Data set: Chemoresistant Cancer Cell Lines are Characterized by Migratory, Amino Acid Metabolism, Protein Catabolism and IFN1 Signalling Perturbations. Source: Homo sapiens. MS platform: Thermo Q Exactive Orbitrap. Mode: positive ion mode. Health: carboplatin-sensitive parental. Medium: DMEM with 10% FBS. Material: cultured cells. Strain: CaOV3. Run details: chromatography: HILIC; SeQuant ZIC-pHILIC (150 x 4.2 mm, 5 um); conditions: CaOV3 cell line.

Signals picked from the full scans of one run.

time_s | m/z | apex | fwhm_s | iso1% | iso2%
530 | 353.0810 | 4.0e6 | 15 | - | -
530 | 352.9407 | 1.1e6 | 9 | - | -
531 | 353.0573 | 2.9e6 | 11 | - | -
531 | 88.2782 | 2.3e6 | 14 | - | -
531 | 336.1090 | 1.9e6 | 15 | - | -
531 | 729.2071 | 1.8e6 | 17 | - | -
532 | 353.1758 | 1.8e6 | 12 | - | -
532 | 311.1221 | 1.6e6 | 11 | - | -
532 | 128.0529 | 1.0e6 | 16 | - | -
533 | 687.2137 | 1.9e6 | 17 | - | -
533 | 767.1434 | 1.1e6 | 11 | - | -
534 | 353.1887 | 3.0e6 | 12 | - | -
534 | 145.0008 | 2.2e6 | 11 | - | -
534 | 353.0315 | 2.1e6 | 5 | - | -
534 | 144.9612 | 1.5e6 | 12 | - | -
534 | 146.9998 | 1.0e6 | 11 | - | -
535 | 221.0923 | 2.0e6 | 14 | - | -
535 | 376.1011 | 1.9e6 | 22 | - | -
535 | 703.5733 | 1.2e6 | 34 | - | -
535 | 523.2226 | 1.1e6 | 14 | - | -
535 | 222.0795 | 1.1e6 | 24 | - | -
535 | 762.5900 | 9.8e5 | 31 | - | -
535 | 484.2113 | 9.3e5 | 16 | - | -
536 | 564.2037 | 3.2e6 | 22 | - | -
536 | 85.0275 | 1.1e6 | 16 | - | -
538 | 680.2483 | 3.9e6 | 14 | 33 | -
538 | 148.0393 | 9.7e5 | 10 | - | -
538 | 166.0500 | 5.2e6 | 12 | - | -
538 | 145.9794 | 2.6e6 | 150 | - | -
538 | 152.0568 | 2.6e6 | 14 | - | -
538 | 518.1963 | 2.5e6 | 15 | 34 | -
538 | 322.1762 | 2.2e6 | 14 | - | -
539 | 296.1341 | 6.1e6 | 13 | 16 | -
539 | 188.0555 | 5.0e6 | 15 | - | -
539 | 702.2296 | 4.4e6 | 15 | 38 | -
539 | 370.1549 | 2.8e6 | 27 | - | -
539 | 144.9938 | 2.2e6 | 6 | - | -
539 | 145.0057 | 1.4e6 | 23 | - | -
539 | 390.0606 | 1.1e6 | 16 | - | -
539 | 159.0653 | 1.0e6 | 10 | - | -
540 | 668.2451 | 1.4e6 | 16 | - | -
540 | 432.1135 | 9.4e5 | 15 | - | -
540 | 227.6773 | 9.4e5 | 10 | - | -
541 | 250.1286 | 1.8e6 | 14 | - | -
541 | 178.0534 | 1.6e6 | 15 | - | -
541 | 85.0288 | 1.5e6 | 13 | - | -
543 | 214.0910 | 6.7e6 | 37 | - | -
543 | 328.1067 | 1.9e6 | 13 | - | -
543 | 144.9597 | 1.4e6 | 5 | - | -
543 | 212.0743 | 1.4e6 | 11 | - | -
543 | 331.1472 | 1.3e6 | 13 | - | -
544 | 86.0601 | 4.0e6 | 18 | - | -
544 | 328.0984 | 2.7e6 | 15 | - | -
544 | 196.0607 | 1.4e6 | 10 | - | -
544 | 176.0918 | 1.2e6 | 26 | - | -
544 | 663.2568 | 1.2e6 | 8 | - | -
544 | 146.9683 | 1.0e6 | 22 | - | -
544 | 284.2948 | 9.4e5 | 23 | - | -
545 | 90.0551 | 2.8e6 | 15 | - | -
545 | 145.0018 | 1.8e6 | 9 | - | -
545 | 104.0708 | 1.8e6 | 21 | - | -
545 | 328.2037 | 1.4e6 | 6 | - | -
545 | 210.0764 | 1.3e6 | 15 | - | -
545 | 290.0599 | 9.5e5 | 15 | - | -
546 | 139.0425 | 2.9e6 | 11 | - | -
546 | 208.0971 | 1.9e6 | 16 | - | -
546 | 219.0767 | 1.4e6 | 13 | - | -
546 | 189.0693 | 1.1e6 | 16 | - | -
547 | 539.2278 | 3.4e6 | 14 | - | -
547 | 366.0944 | 2.8e6 | 15 | - | -
547 | 338.1662 | 1.7e6 | 15 | - | -
547 | 162.0914 | 1.2e6 | 15 | - | -
547 | 677.2523 | 4.4e6 | 14 | 34 | -
547 | 349.2648 | 3.1e6 | 31 | - | -
547 | 192.1386 | 2.1e6 | 31 | - | -
547 | 176.0708 | 1.6e6 | 11 | - | -
547 | 120.0658 | 1.2e6 | 15 | - | -
547 | 311.1326 | 1.1e6 | 15 | - | -
547 | 201.0871 | 1.0e6 | 18 | - | -
548 | 200.0920 | 3.1e6 | 30 | - | -
548 | 138.0550 | 1.7e6 | 11 | - | -
548 | 214.1001 | 1.5e6 | 19 | - | -
548 | 493.2188 | 1.1e6 | 10 | - | -
548 | 158.1654 | 1.0e6 | 15 | - | -
549 | 330.1187 | 5.3e6 | 11 | 23 | -
549 | 162.0763 | 3.4e6 | 18 | - | -
549 | 192.0869 | 3.3e6 | 15 | - | -
550 | 191.0777 | 3.5e6 | 10 | - | -
550 | 186.0763 | 3.4e6 | 10 | - | -
550 | 174.0762 | 2.5e6 | 15 | - | -
550 | 141.1136 | 2.0e6 | 31 | - | -
550 | 210.8991 | 1.2e6 | 16 | - | -
550 | 444.8515 | 1.1e6 | 8 | - | -
550 | 186.1240 | 1.0e6 | 25 | - | -
551 | 128.0708 | 3.1e6 | 36 | - | -
551 | 644.2712 | 1.1e6 | 11 | - | -
552 | 150.1126 | 2.8e6 | 18 | - | -
553 | 144.9730 | 1.7e6 | 22 | - | -
553 | 561.2086 | 1.2e6 | 15 | - | -
553 | 503.1192 | 1.1e6 | 7 | - | -
